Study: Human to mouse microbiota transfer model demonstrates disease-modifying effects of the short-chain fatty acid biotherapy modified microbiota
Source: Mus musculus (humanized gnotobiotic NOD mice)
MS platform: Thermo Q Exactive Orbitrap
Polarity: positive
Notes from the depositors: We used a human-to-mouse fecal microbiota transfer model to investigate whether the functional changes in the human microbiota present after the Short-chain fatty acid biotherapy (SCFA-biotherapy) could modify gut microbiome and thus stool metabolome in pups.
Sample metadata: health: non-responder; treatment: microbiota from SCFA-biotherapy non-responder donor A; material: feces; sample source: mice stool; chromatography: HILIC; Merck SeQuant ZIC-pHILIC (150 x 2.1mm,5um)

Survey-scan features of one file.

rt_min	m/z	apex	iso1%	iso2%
16.56	369.2136	1.0e7	19	3
16.68	176.8757	2.1e7	2	-
16.73	250.0514	8.8e6	-	-
16.74	94.9297	1.1e7	-	-
16.76	160.9017	6.2e6	-	-
16.80	391.1709	1.2e7	21	4
16.85	522.2036	7.9e6	23	7
16.86	543.1332	5.7e6	-	-
16.89	247.1404	8.7e6	10	-
16.94	448.2044	6.2e6	19	-
16.97	584.1593	6.7e6	27	15
17.00	291.1668	1.5e7	13	-
17.08	187.1446	6.4e6	11	-
17.08	399.2245	5.3e6	-	-
17.09	395.0734	6.5e6	16	18
17.11	319.1613	2.3e8	14	2
17.12	357.1173	5.8e7	15	9
17.14	349.1357	7.4e6	17	-
17.31	146.1543	5.9e6	-	-
17.35	309.1661	6.0e6	15	-
17.46	357.1656	5.4e6	22	-
17.55	216.1474	8.9e6	19	-
17.73	321.1772	1.0e7	15	2
17.74	276.1194	7.9e6	12	6
17.88	456.2205	5.5e6	22	5
18.07	149.1367	3.9e7	-	-
18.12	148.1334	5.0e8	-	-
18.13	116.0820	4.9e6	8	-
18.32	246.1816	2.0e7	13	-
18.40	337.1721	3.3e7	14	2
18.62	247.1657	8.3e6	12	-
18.63	124.0871	8.8e6	7	-
19.12	351.1762	7.0e6	17	4
19.53	233.1611	5.8e6	11	-
19.61	226.1553	1.8e7	-	-
19.72	315.1705	1.3e7	20	-
19.78	212.1397	8.1e7	11	-
19.79	195.1132	1.0e7	13	-
20.02	375.1916	2.6e7	23	4
20.02	144.6180	2.1e7	-	-
20.02	227.1395	1.5e7	-	-
20.02	288.2284	7.3e6	18	-
20.03	145.1338	2.0e7	-	-
20.03	341.2072	8.7e6	20	-
20.11	252.1709	8.1e6	-	-
20.13	137.6101	1.0e7	-	-
20.27	215.6553	6.0e6	26	-
20.33	356.2180	5.0e6	20	-
20.35	340.7614	1.8e7	-	-
20.35	342.2024	7.5e6	19	-
20.35	373.2336	6.2e6	-	-
20.35	282.1815	5.7e6	-	-
20.36	294.1814	8.0e6	18	-
20.38	151.6444	5.6e6	17	-
20.41	238.1553	1.5e7	12	-
20.43	340.2597	4.1e7	10	-
20.47	151.6258	7.0e8	16	-
20.47	253.1549	1.5e7	14	-
20.47	302.2440	8.4e6	19	-
20.47	97.9913	4.9e6	-	-
20.50	151.6130	5.2e6	-	-
20.55	144.6180	1.1e7	-	-
20.60	105.1105	7.6e6	-	-
20.68	104.1071	1.4e8	-	-
20.68	257.1500	2.2e7	-	-
20.68	302.1714	7.3e6	-	-
20.68	367.2343	6.1e6	21	-
20.68	377.2186	5.9e6	18	-
20.74	223.1446	7.0e6	14	-
20.74	331.1658	6.8e6	-	-
20.74	298.1757	6.3e6	16	-
20.76	358.1976	1.2e7	17	-
20.76	401.2510	7.2e6	-	-
20.76	175.1446	7.1e6	10	-
20.76	372.2129	5.7e6	-	-
20.80	131.1181	1.7e7	7	-
20.80	411.2357	6.0e6	-	-
20.87	203.1508	1.9e7	9	-
20.88	328.1870	5.7e7	18	2
20.88	401.2408	6.7e6	20	-
20.88	354.2026	6.7e6	-	-
20.90	414.2027	1.5e7	-	-
20.90	183.1133	6.4e6	-	-
20.91	298.1894	4.9e6	18	-
20.94	391.1868	2.1e7	24	5
20.96	353.2186	2.1e7	17	-
20.96	205.1552	1.0e7	11	-
20.96	317.1708	8.1e6	-	-
20.96	137.6102	6.2e6	-	-
20.99	383.2289	8.6e6	23	-
21.04	447.2568	2.3e7	23	4
21.05	400.2081	2.8e7	-	-
21.05	329.2186	2.2e7	15	2
21.05	388.2081	1.4e7	20	-
21.10	189.1603	1.7e7	-	-
21.10	287.1603	1.1e7	-	-
21.10	401.2119	6.0e6	15	-
21.12	313.1761	1.1e7	15	-
21.13	418.2189	7.5e6	21	-
21.18	239.1394	5.3e7	13	1
21.20	213.1239	7.4e7	12	1
21.20	243.1343	1.7e7	-	-
21.20	344.1818	1.4e7	18	-
21.20	365.1823	1.2e7	19	-
21.20	311.1604	7.2e6	17	-
21.26	305.1612	7.6e6	19	-
21.27	136.0971	6.7e6	-	-
21.29	314.1714	7.5e6	-	-
21.34	434.2139	1.7e7	22	4
21.39	299.1604	3.8e7	15	2
21.42	329.1710	5.8e6	17	-
21.45	273.1448	3.4e7	12	-
21.45	246.1816	1.6e7	12	-
21.46	333.1658	1.3e7	15	-
21.53	123.0405	7.9e6	-	-
21.53	225.1238	7.1e6	12	-
21.53	289.1513	6.1e6	-	-
21.54	319.1615	4.5e7	13	2
21.54	360.1648	6.2e6	19	-
21.59	303.1552	1.1e8	14	-
21.68	161.1289	1.2e7	9	-
21.68	97.9915	4.9e6	-	-
22.02	319.1488	1.4e7	16	-
22.12	199.1083	8.2e6	10	1
22.19	147.1131	6.5e7	7	1
22.23	130.0865	1.9e7	7	-
22.51	378.1762	6.2e6	19	-
23.46	175.1194	1.3e8	6	-
23.48	185.1277	1.1e7	-	-
23.68	97.9915	4.9e6	-	-
23.93	255.0979	2.7e7	13	-
23.93	132.1134	1.5e7	5	-
23.93	123.0555	1.1e7	-	-
25.91	97.9915	4.9e6	-	-
27.16	212.0955	9.0e7	7	4
27.45	276.1961	5.0e7	20	-
27.45	239.1283	1.1e7	16	-
27.45	163.0757	9.3e6	14	-
27.45	149.0236	5.6e6	7	-
27.46	340.2597	3.3e8	41	-
27.46	454.3473	5.7e7	-	-
27.46	470.3707	4.1e7	30	-
27.46	696.5384	9.1e6	-	-
27.48	200.2014	5.9e6	13	-
27.51	453.3441	2.2e8	-	-
27.51	227.1758	1.2e8	12	1
27.51	679.5116	7.2e7	41	-
27.51	341.2627	3.2e7	-	-
27.51	455.3500	9.0e6	-	-
27.57	341.7642	5.7e6	-	-
27.62	681.5180	6.8e6	-	-
28.40	276.7283	5.8e6	-	-
28.45	453.8456	6.0e6	-	-
